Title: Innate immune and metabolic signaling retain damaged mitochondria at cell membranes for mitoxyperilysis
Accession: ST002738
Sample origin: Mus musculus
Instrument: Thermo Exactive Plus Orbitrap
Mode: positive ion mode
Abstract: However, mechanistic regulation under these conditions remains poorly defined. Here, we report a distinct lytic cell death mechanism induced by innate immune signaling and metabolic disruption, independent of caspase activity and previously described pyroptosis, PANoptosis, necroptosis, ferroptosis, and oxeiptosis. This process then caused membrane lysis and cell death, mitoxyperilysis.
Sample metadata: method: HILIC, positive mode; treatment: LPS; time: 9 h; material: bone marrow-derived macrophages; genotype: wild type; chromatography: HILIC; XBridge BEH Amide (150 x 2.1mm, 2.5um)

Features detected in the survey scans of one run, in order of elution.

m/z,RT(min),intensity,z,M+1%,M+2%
74.096,16.85,1.1e6,-,-,-
688.967,16.85,9.7e5,1,24,-
844.520,16.85,5.5e5,-,-,-
128.953,16.85,3.8e5,-,-,-
135.003,16.85,3.7e5,-,-,-
129.052,16.85,3.6e5,-,-,-
713.005,16.85,3.1e5,-,-,-
667.989,16.85,2.9e5,-,-,-
162.951,16.85,2.9e5,-,-,-
84.123,16.85,2.6e5,-,-,-
105.021,16.85,2.6e5,-,-,-
806.993,16.85,2.5e5,-,-,-
606.965,16.88,1.1e6,-,-,-
335.094,16.88,1.1e6,-,-,-
770.969,16.88,7.4e5,-,-,-
244.078,16.88,4.4e5,-,-,-
852.971,16.88,4.4e5,-,-,-
518.082,16.88,3.5e5,-,-,-
187.063,16.88,2.5e5,-,-,-
360.956,16.92,2.0e6,-,-,-
524.962,16.92,2.0e6,1,12,16
816.529,16.92,2.0e6,-,-,-
278.953,16.92,1.8e6,-,-,-
775.527,16.92,1.6e6,-,-,-
857.529,16.92,1.6e6,1,18,-
693.524,16.92,8.9e5,-,-,-
197.001,16.92,7.0e5,-,-,-
776.028,16.92,5.8e5,-,-,-
858.030,16.92,5.5e5,2,52,-
354.076,16.92,5.4e5,-,-,-
181.083,16.92,4.2e5,-,-,-
652.524,16.92,4.0e5,-,-,-
269.044,16.92,3.9e5,-,-,-
677.975,16.92,3.6e5,-,-,-
249.082,16.92,3.5e5,-,-,-
105.004,16.92,2.9e5,-,-,-
391.983,16.92,2.9e5,-,-,-
759.977,16.92,2.9e5,-,-,-
185.141,16.92,2.7e5,-,-,-
872.043,16.96,3.3e6,1,29,-
216.022,16.96,2.0e6,-,-,-
327.051,16.96,1.7e6,-,-,-
898.531,16.96,1.2e6,2,59,-
734.526,16.96,1.1e6,2,60,-
176.029,16.96,8.0e5,-,-,-
110.020,16.96,6.3e5,-,-,-
817.030,16.96,5.8e5,-,-,-
213.146,16.96,5.2e5,-,-,-
196.951,16.96,4.3e5,-,-,-
205.996,16.96,4.2e5,-,-,-
144.982,16.96,3.8e5,-,-,-
227.977,16.96,3.6e5,-,-,-
359.959,16.96,2.7e5,-,-,-
888.996,16.96,2.5e5,-,-,-
309.980,16.96,2.4e5,-,-,-
615.080,17.00,2.2e6,-,-,-
533.079,17.00,1.8e6,1,13,-
287.070,17.00,1.4e6,-,-,-
451.075,17.00,1.2e6,-,-,-
697.083,17.00,1.1e6,-,-,-
779.086,17.00,8.0e5,-,-,-
811.052,17.00,4.0e5,-,-,-
239.161,17.00,3.5e5,-,-,-
555.989,17.00,2.9e5,-,-,-
755.536,17.03,3.1e6,2,49,-
155.974,17.03,1.7e6,-,-,-
440.121,17.03,7.4e5,-,-,-
852.052,17.03,5.8e5,-,-,-
825.516,17.03,4.4e5,-,-,-
596.010,17.03,4.2e5,-,-,-
173.985,17.03,3.6e5,-,-,-
293.244,17.03,3.2e5,-,-,-
784.514,17.03,3.0e5,-,-,-
185.182,17.03,2.8e5,-,-,-
350.001,17.03,2.7e5,-,-,-
154.990,17.03,2.5e5,-,-,-
175.979,17.03,2.4e5,-,-,-
646.148,17.07,3.5e6,-,-,-
796.538,17.07,3.3e6,1,18,-
158.030,17.07,3.3e6,-,-,-
564.145,17.07,2.7e6,-,-,-
821.108,17.07,2.4e6,1,24,-
714.535,17.07,2.2e6,2,49,-
177.037,17.07,2.2e6,-,-,-
728.150,17.07,2.1e6,-,-,-
838.040,17.07,1.8e6,-,-,-
791.060,17.07,1.8e6,-,-,-
673.533,17.07,1.7e6,1,13,-
873.064,17.07,1.7e6,2,58,-
879.042,17.07,1.6e6,-,-,-
155.056,17.07,1.5e6,-,-,-
137.045,17.07,1.3e6,-,-,-
810.153,17.07,1.1e6,-,-,-
294.180,17.07,9.7e5,-,-,-
709.058,17.07,9.1e5,-,-,-
632.533,17.07,8.4e5,-,-,-
341.043,17.07,8.4e5,-,-,-
791.562,17.07,6.9e5,-,-,-
432.004,17.07,6.7e5,-,-,-
503.053,17.07,6.0e5,-,-,-
867.585,17.07,5.7e5,-,-,-
572.039,17.07,5.3e5,-,-,-
562.011,17.07,5.2e5,-,-,-
726.014,17.07,5.0e5,-,-,-
674.035,17.07,4.6e5,2,49,-
177.074,17.07,4.4e5,-,-,-
113.964,17.07,4.3e5,-,-,-
90.055,17.07,4.3e5,-,-,-
480.008,17.07,4.0e5,-,-,-
398.005,17.07,3.8e5,-,-,-
259.040,17.07,3.7e5,-,-,-
170.032,17.07,2.9e5,-,-,-
754.502,17.07,2.8e5,-,-,-
223.094,17.07,2.8e5,-,-,-
514.008,17.07,2.5e5,-,-,-
337.145,17.11,1.4e6,-,-,-
797.040,17.11,1.2e6,2,49,-
419.148,17.11,7.0e5,-,-,-
263.073,17.11,4.8e5,-,-,-
620.506,17.11,2.7e5,-,-,-
339.046,17.11,2.2e5,-,-,-
162.112,17.14,2.6e6,-,-,-
189.134,17.14,1.3e6,-,-,-
98.512,17.14,1.3e6,-,-,-
268.950,17.14,3.8e5,-,-,-
89.507,17.14,3.3e5,-,-,-
266.097,17.18,2.8e6,-,-,-
125.021,17.18,1.6e6,-,-,-
430.103,17.18,9.5e5,-,-,-
269.115,17.18,7.2e5,-,-,-
871.994,17.18,7.0e5,-,-,-
348.100,17.18,6.3e5,-,-,-
708.491,17.18,3.2e5,-,-,-
597.511,17.18,2.6e5,-,-,-
253.974,17.18,2.4e5,-,-,-
721.015,17.22,8.6e5,-,-,-
666.987,17.22,6.0e5,-,-,-
543.982,17.22,5.2e5,-,-,-
762.518,17.22,4.2e5,-,-,-
467.060,17.22,2.5e5,-,-,-
845.021,17.26,3.0e6,-,-,-
885.020,17.26,1.8e6,1,9,-
162.025,17.26,9.8e5,-,-,-
873.037,17.26,8.4e5,2,58,-
303.053,17.26,7.4e5,-,-,-
584.982,17.26,6.8e5,-,-,-
200.974,17.26,5.5e5,-,-,-
750.032,17.26,5.4e5,-,-,-
718.976,17.26,5.2e5,-,-,-
528.987,17.26,3.4e5,-,-,-
549.063,17.26,2.9e5,-,-,-
408.033,17.26,2.6e5,-,-,-
639.013,17.26,2.5e5,-,-,-
219.071,17.26,2.4e5,-,-,-
62.982,17.26,2.3e5,-,-,-
361.972,17.26,2.3e5,-,-,-
820.051,17.29,3.5e6,1,28,-
831.534,17.29,1.9e6,-,-,-
872.535,17.29,1.7e6,1,29,-
749.530,17.29,1.2e6,-,-,-
638.512,17.29,8.9e5,-,-,-
832.036,17.29,8.3e5,-,-,-
326.030,17.29,8.3e5,-,-,-
791.033,17.29,6.5e5,2,62,-
551.079,17.29,6.2e5,-,-,-
469.075,17.29,5.8e5,-,-,-
715.083,17.29,3.9e5,-,-,-
257.988,17.29,3.3e5,-,-,-
626.527,17.29,3.3e5,-,-,-
181.083,17.29,3.2e5,-,-,-
749.991,17.29,3.1e5,-,-,-
490.037,17.29,2.9e5,-,-,-
795.008,17.29,2.9e5,-,-,-
140.043,17.29,2.8e5,-,-,-
387.072,17.33,1.7e6,1,16,-
790.532,17.33,1.4e6,1,28,-
708.529,17.33,1.2e6,-,-,-
633.080,17.33,6.6e5,-,-,-
166.084,17.33,5.7e5,-,-,-
667.529,17.33,5.6e5,-,-,-
307.223,17.33,4.6e5,-,-,-
305.069,17.33,4.2e5,-,-,-
213.146,17.33,3.4e5,-,-,-
742.027,17.33,2.7e5,-,-,-
523.965,17.33,2.3e5,-,-,-
107.070,17.37,1.6e6,-,-,-
287.058,17.37,8.6e5,-,-,-
168.099,17.37,6.1e5,-,-,-
322.186,17.37,5.4e5,-,-,-
366.150,17.37,2.7e5,-,-,-
501.995,17.37,2.6e5,-,-,-
790.992,17.37,2.3e5,-,-,-
357.061,17.41,1.8e6,-,-,-
173.030,17.41,1.5e6,-,-,-
337.035,17.41,9.8e5,-,-,-
816.529,17.41,9.5e5,1,29,-
488.134,17.41,7.6e5,-,-,-
898.531,17.41,7.3e5,-,-,-
603.070,17.41,6.9e5,-,-,-
857.530,17.41,6.4e5,-,-,-
